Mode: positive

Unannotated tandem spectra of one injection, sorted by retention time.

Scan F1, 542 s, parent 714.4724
mz,intensity
714.469,100
323.254,18
712.494,18
711.992,17
711.566,17
711.530,16
711.491,15
309.279,14
175.130,10
703.988,9
712.782,9
307.259,8
233.134,7
614.607,7

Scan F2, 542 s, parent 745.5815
mz,intensity
745.578,100
743.563,24
742.512,9
309.279,4
743.001,4
743.985,3
741.602,3
323.262,3
743.638,3
743.402,2
193.123,2
715.969,2
291.220,2
434.030,2

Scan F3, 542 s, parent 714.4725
mz,intensity
714.470,100
309.279,28
711.523,24
712.502,24
311.295,14
548.368,11
711.350,11
323.263,9
712.552,8
712.782,8
279.228,8
703.479,7
160.120,7
307.269,7

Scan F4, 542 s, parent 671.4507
mz,intensity
671.450,100
309.275,19
668.428,18
669.460,14
307.274,13
669.404,12
525.868,11
279.231,10
393.283,10
426.381,10
668.951,10
667.969,9
668.773,9
669.533,9

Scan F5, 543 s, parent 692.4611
mz,intensity
692.455,100
689.502,26
309.284,25
688.973,16
181.150,11
81.029,11
145.119,10
311.297,10
673.477,10
689.337,10
690.516,10
183.208,10
690.478,9
190.901,8

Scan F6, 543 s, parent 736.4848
mz,intensity
736.483,100
734.492,18
309.276,17
733.484,15
732.497,11
734.017,10
85.103,9
133.084,9
323.262,8
411.362,8
734.399,8
733.014,7
251.158,7
671.950,7

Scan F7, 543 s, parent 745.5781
mz,intensity
745.580,100
743.556,19
743.465,6
742.487,6
743.990,5
742.555,4
101.094,3
742.999,3
89.057,3
741.537,2
487.311,2
99.078,2
311.295,2
743.151,2

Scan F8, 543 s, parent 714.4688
mz,intensity
714.471,100
309.277,36
712.500,20
185.132,14
711.475,13
711.988,10
323.262,9
233.116,9
310.278,9
712.563,9
111.072,8
710.489,8
344.992,8
83.084,6

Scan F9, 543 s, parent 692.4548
mz,intensity
692.457,100
309.279,24
307.258,14
689.473,12
166.093,11
690.476,10
661.974,9
635.967,8
689.979,8
406.219,8
689.542,8
604.850,7
311.295,7
81.063,7

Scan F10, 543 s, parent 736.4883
mz,intensity
736.485,100
734.488,10
733.515,9
732.994,8
419.265,7
117.089,7
263.253,6
269.220,6
734.010,6
217.106,6
307.261,6
503.186,6
732.546,6
467.295,6

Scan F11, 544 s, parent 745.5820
mz,intensity
745.582,100
743.573,26
743.497,19
742.517,13
743.009,7
743.994,6
311.291,6
741.990,6
289.158,4
742.567,4
743.184,4
309.280,4
488.297,4
742.437,3

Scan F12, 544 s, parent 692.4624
mz,intensity
692.457,100
689.989,12
279.231,11
689.500,10
163.145,10
309.288,10
689.432,10
681.974,9
387.243,8
373.204,7
504.318,7
612.892,7
690.484,7
190.164,7

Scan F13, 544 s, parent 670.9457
mz,intensity
670.953,100
667.468,94
669.442,71
309.278,56
668.530,54
417.213,51
307.258,47
195.132,44
137.105,43
531.805,43
623.065,43
162.067,40
600.108,40
299.116,38

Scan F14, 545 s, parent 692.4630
mz,intensity
692.461,100
690.446,21
689.479,16
690.958,14
309.276,14
323.261,14
689.001,14
525.259,12
276.209,9
85.095,9
145.121,9
688.495,9
361.291,9
519.287,9

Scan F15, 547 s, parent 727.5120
mz,intensity
727.509,100
725.529,38
724.475,34
725.020,24
546.512,23
262.254,19
725.957,18
173.154,17
724.515,16
388.792,12
263.258,11
307.268,11
723.560,11
185.134,10

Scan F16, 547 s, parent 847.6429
mz,intensity
847.647,100
845.626,23
844.551,22
844.046,20
845.048,18
845.551,16
843.551,13
575.280,7
309.278,6
313.190,6
844.176,6
760.126,5
185.114,4
307.262,4

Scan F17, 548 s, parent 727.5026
mz,intensity
727.508,100
725.523,35
724.484,11
723.567,10
724.984,9
309.280,9
724.436,6
725.023,6
724.579,6
469.284,5
231.193,5
323.261,5
353.242,5
723.981,5

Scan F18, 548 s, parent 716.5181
mz,intensity
714.468,100
714.968,62
214.155,35
713.496,34
175.130,16
243.172,15
713.337,14
427.296,12
309.275,11
173.154,11
289.239,11
99.076,11
312.314,11
713.962,11

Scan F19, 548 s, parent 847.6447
mz,intensity
847.651,100
844.557,17
845.620,15
843.601,13
844.050,13
843.532,12
845.062,12
846.072,7
845.548,7
511.305,7
309.290,6
360.256,6
844.627,5
846.020,5

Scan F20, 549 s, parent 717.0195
mz,intensity
715.480,100
714.984,71
714.473,45
713.472,27
713.538,25
117.085,18
185.136,16
713.986,15
291.230,14
328.228,14
231.192,14
81.030,13
319.201,11
273.201,11

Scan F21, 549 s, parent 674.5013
mz,intensity
670.939,100
671.440,68
671.958,51
401.226,36
672.436,35
325.229,30
672.122,30
672.470,29
111.124,28
99.117,27
389.235,27
319.236,27
449.963,27
297.193,26

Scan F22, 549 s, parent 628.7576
mz,intensity
628.763,100
626.923,47
626.418,43
625.400,18
625.331,15
117.090,11
375.256,11
287.957,10
626.313,10
203.177,9
428.023,9
625.444,9
253.130,8
583.412,8

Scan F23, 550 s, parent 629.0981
mz,intensity
629.093,100
627.424,25
627.465,13
626.445,11
190.897,11
319.189,10
247.827,9
627.512,9
195.147,9
255.268,9
273.171,9
625.297,9
117.090,8
244.165,8

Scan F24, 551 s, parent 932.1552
mz,intensity
932.147,100
930.625,32
928.657,17
929.663,17
847.565,11
883.553,8
930.152,8
849.042,8
928.560,8
929.132,8
879.562,7
791.514,7
812.523,7
628.359,7

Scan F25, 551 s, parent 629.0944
mz,intensity
629.092,100
626.412,27
626.927,15
215.146,14
117.092,11
309.169,8
379.235,8
627.425,8
229.131,8
583.388,7
614.763,7
181.123,7
493.818,7
626.484,7

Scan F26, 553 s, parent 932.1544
mz,intensity
932.148,100
930.647,23
929.683,17
929.166,13
928.572,9
928.672,8
930.152,8
848.036,7
307.267,6
309.272,6
928.131,6
927.659,6
849.076,5
124.078,5

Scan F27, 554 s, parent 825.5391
mz,intensity
825.535,100
823.547,71
821.607,64
823.039,48
823.627,47
309.274,39
822.534,37
822.607,34
307.262,30
823.087,27
746.516,25
783.299,24
311.297,24
821.892,22

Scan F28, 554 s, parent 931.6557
mz,intensity
848.057,100
929.695,86
929.604,75
927.647,74
928.662,64
928.617,60
928.133,57
929.108,57
846.060,54
928.263,54
929.480,49
845.572,48
303.176,43
849.076,42

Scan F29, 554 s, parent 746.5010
mz,intensity
746.494,100
744.483,73
743.514,66
744.535,55
743.555,54
743.009,42
744.580,42
487.301,41
233.170,34
283.262,28
326.278,24
310.283,22
743.393,22
742.455,21

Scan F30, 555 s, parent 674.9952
mz,intensity
674.991,100
671.955,23
671.442,20
673.447,16
157.121,12
672.468,12
672.527,11
672.958,10
81.027,9
672.440,9
406.428,8
672.787,8
85.101,8
314.206,8

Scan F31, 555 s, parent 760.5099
mz,intensity
760.511,100
757.524,49
757.032,47
757.988,36
757.571,31
756.527,25
758.502,20
758.074,17
757.138,16
501.282,14
173.077,13
309.278,12
412.367,11
291.216,11

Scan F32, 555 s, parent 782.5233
mz,intensity
782.525,100
309.280,42
779.521,26
779.594,20
353.232,18
485.347,18
779.024,18
780.515,18
262.199,15
241.249,14
778.530,13
171.139,13
780.019,12
307.258,12

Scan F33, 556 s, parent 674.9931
mz,intensity
674.996,100
671.957,14
672.450,12
671.441,9
673.120,6
175.139,6
277.727,6
671.497,6
673.072,6
333.290,6
524.346,6
569.054,5
643.416,5
299.303,5

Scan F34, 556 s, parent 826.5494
mz,intensity
826.555,100
824.539,39
824.584,37
823.597,28
824.489,21
87.042,20
311.292,20
823.526,19
309.273,17
824.418,17
824.646,15
824.056,14
822.557,13
804.528,13

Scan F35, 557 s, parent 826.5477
mz,intensity
826.555,100
823.539,59
824.520,39
739.000,27
311.299,27
825.000,22
824.023,20
824.450,20
268.933,19
634.178,18
782.858,18
812.089,18
165.167,17
309.273,17

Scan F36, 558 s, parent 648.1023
mz,intensity
648.103,100
646.447,25
645.481,23
645.949,22
644.568,20
335.185,16
239.803,16
311.313,16
622.338,14
155.067,14
363.189,13
388.260,13
644.413,13
247.827,12

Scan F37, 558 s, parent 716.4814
mz,intensity
713.498,100
713.568,100
713.548,95
714.492,85
712.996,76
459.303,74
714.540,71
417.224,68
662.151,63
277.227,58
311.294,55
628.397,53
274.199,52
712.527,52

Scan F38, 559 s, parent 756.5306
mz,intensity
756.528,100
753.597,15
753.958,14
754.575,13
753.509,12
753.016,11
311.286,11
307.266,11
754.487,11
289.220,10
754.048,10
237.156,9
755.007,9
497.346,9

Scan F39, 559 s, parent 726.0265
mz,intensity
726.029,100
723.576,38
724.484,34
309.290,19
379.714,12
299.109,11
370.850,9
723.488,9
411.348,9
225.106,9
669.421,8
166.127,8
233.178,8
418.278,8

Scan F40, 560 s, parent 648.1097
mz,intensity
648.103,100
645.447,17
645.964,11
646.446,10
117.089,9
87.043,7
175.131,6
646.085,6
311.297,5
414.393,5
210.084,5
468.363,5
590.356,5
188.100,4

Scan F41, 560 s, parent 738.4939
mz,intensity
738.500,100
485.291,30
736.494,29
735.494,17
735.564,16
735.024,15
313.285,11
295.134,10
335.252,10
513.673,9
735.102,9
173.077,9
616.349,8
366.271,8

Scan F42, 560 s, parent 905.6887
mz,intensity
905.688,100
825.542,15
902.632,13
903.668,12
824.066,8
309.281,7
135.112,7
259.129,7
901.611,7
903.576,7
739.022,7
737.537,6
777.966,6
93.068,6

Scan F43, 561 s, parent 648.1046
mz,intensity
648.109,100
645.454,8
644.955,8
645.938,7
233.173,6
645.495,5
325.223,5
349.257,5
495.317,5
247.828,5
598.995,5
645.794,5
622.421,5
645.005,4

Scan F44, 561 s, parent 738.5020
mz,intensity
738.497,100
736.492,28
735.983,27
735.504,24
175.129,14
735.807,13
648.443,11
734.704,11
736.138,11
137.127,11
255.263,11
307.265,11
309.282,10
735.316,10

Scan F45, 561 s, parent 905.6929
mz,intensity
905.685,100
903.603,17
902.102,16
902.582,13
903.669,11
903.703,11
902.656,10
904.131,9
761.508,8
311.289,7
322.727,7
814.561,7
102.054,7
175.133,7

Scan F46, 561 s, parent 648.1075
mz,intensity
648.101,100
645.466,19
645.434,18
646.463,18
81.035,12
302.207,12
175.134,11
233.180,9
261.138,9
644.474,9
266.843,8
645.368,8
215.159,7
303.186,7

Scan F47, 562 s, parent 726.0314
mz,intensity
726.032,100
723.511,21
722.481,18
307.270,17
723.474,17
723.564,16
724.528,14
724.474,13
117.092,11
312.287,11
563.370,10
215.147,10
115.078,10
261.210,9

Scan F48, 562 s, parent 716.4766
mz,intensity
716.484,100
714.969,28
714.562,25
713.560,24
714.478,24
712.997,24
713.448,23
487.322,15
117.090,12
309.280,11
115.073,11
195.804,11
90.059,10
459.439,10

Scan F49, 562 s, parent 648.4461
mz,intensity
648.439,100
645.471,12
646.456,8
108.083,8
309.280,6
123.116,6
307.107,5
267.185,5
273.191,5
624.004,5
141.160,4
357.200,4
179.079,4
365.317,4

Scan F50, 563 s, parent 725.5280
mz,intensity
725.533,100
722.501,20
722.464,19
723.462,18
723.545,18
267.178,16
679.428,16
354.264,14
663.466,14
722.987,14
723.042,14
175.138,13
170.110,13
723.581,13

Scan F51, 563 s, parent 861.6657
mz,intensity
861.669,100
859.644,35
858.573,25
859.572,20
858.073,13
311.284,11
858.854,10
133.084,10
857.554,10
255.159,8
117.093,8
283.263,7
743.406,7
802.879,7

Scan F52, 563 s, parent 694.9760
mz,intensity
693.461,100
694.975,51
309.280,17
692.492,13
311.307,11
692.130,11
691.471,10
307.268,9
691.120,9
674.997,8
521.311,8
108.085,7
691.796,7
145.122,7

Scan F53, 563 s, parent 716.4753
mz,intensity
716.484,100
713.985,35
713.546,30
713.487,29
713.333,22
714.528,20
286.277,18
285.285,17
270.220,15
311.284,13
137.110,13
234.168,12
549.202,12
714.606,11

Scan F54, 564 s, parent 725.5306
mz,intensity
725.534,100
723.484,15
723.530,15
723.576,10
388.925,10
115.074,9
321.225,9
551.313,9
383.141,8
583.364,8
711.604,8
567.387,8
722.747,8
258.886,7

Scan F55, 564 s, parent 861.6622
mz,intensity
861.665,100
858.567,20
859.654,19
859.585,16
858.622,14
858.060,13
860.052,11
311.298,10
857.607,10
857.709,10
859.521,8
859.076,8
857.545,7
490.348,6

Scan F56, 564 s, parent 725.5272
mz,intensity
725.523,100
723.467,14
723.571,14
722.990,13
722.493,11
723.498,11
117.091,9
676.986,8
309.297,8
426.774,7
444.276,7
90.976,7
721.965,7
723.672,7

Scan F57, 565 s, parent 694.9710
mz,intensity
693.465,100
694.966,41
311.299,18
692.131,15
691.985,11
691.820,10
692.960,10
85.100,9
668.483,8
283.119,8
691.452,8
157.072,7
476.330,7
307.265,7

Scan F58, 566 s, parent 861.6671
mz,intensity
861.664,100
859.652,10
857.559,9
309.276,8
858.572,8
859.081,8
859.573,8
860.062,6
258.145,5
848.070,5
385.272,4
789.489,4
857.662,4
851.580,4

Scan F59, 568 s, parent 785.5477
mz,intensity
785.552,100
783.587,59
782.532,55
782.015,38
781.528,32
783.504,28
782.092,21
783.056,18
378.279,17
782.294,16
99.083,12
763.941,12
175.121,11
311.300,11

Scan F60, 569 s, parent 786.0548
mz,intensity
786.046,100
782.552,37
783.602,28
783.637,26
784.050,24
783.058,22
783.305,16
782.029,15
108.086,15
784.521,15
704.513,13
513.295,12
551.318,12
195.148,12
